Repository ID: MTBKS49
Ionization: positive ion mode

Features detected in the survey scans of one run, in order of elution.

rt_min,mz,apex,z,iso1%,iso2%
3.31,376.991,4.5e1,-,-,-
3.31,516.089,3.4e1,-,-,-
3.31,436.147,3.0e1,-,-,-
3.32,381.139,1.3e2,-,-,-
3.32,589.034,3.7e1,-,-,-
3.32,893.968,3.4e1,-,-,-
3.32,401.097,3.3e1,-,-,-
3.32,350.090,3.3e1,-,-,-
3.32,449.065,3.1e1,-,-,-
3.33,425.030,7.6e1,-,-,-
3.33,352.087,5.6e1,-,-,-
3.33,189.049,4.0e1,-,-,-
3.33,367.096,4.0e1,-,-,-
3.33,177.055,3.7e1,-,-,-
3.34,502.986,1.2e2,1,28,-
3.34,422.024,1.1e2,-,-,-
3.34,546.019,7.5e1,-,-,-
3.34,304.009,5.8e1,-,-,-
3.34,341.092,5.6e1,-,-,-
3.34,351.101,4.5e1,-,-,-
3.36,236.945,3.6e1,-,-,-
3.38,182.965,6.0e1,-,-,-
3.38,384.844,3.4e1,-,-,-
3.39,130.968,5.2e1,-,-,-
3.39,380.841,3.4e1,-,-,-
3.40,135.972,3.1e1,-,-,-
3.42,149.934,6.0e1,-,-,-
3.42,137.965,7.0e1,-,-,-
3.43,382.838,3.3e1,-,-,-
3.44,108.962,3.0e1,-,-,-
3.45,125.966,5.8e1,-,-,-
3.46,140.955,8.1e1,-,-,-
3.47,142.992,4.8e1,-,-,-
3.47,380.837,4.5e1,-,-,-
3.47,178.988,4.1e1,-,-,-
3.47,457.108,3.1e1,-,-,-
3.48,114.960,6.2e1,-,-,-
3.48,182.962,6.4e1,-,-,-
3.49,757.220,7.2e1,1,41,-
3.50,385.836,3.3e1,-,-,-
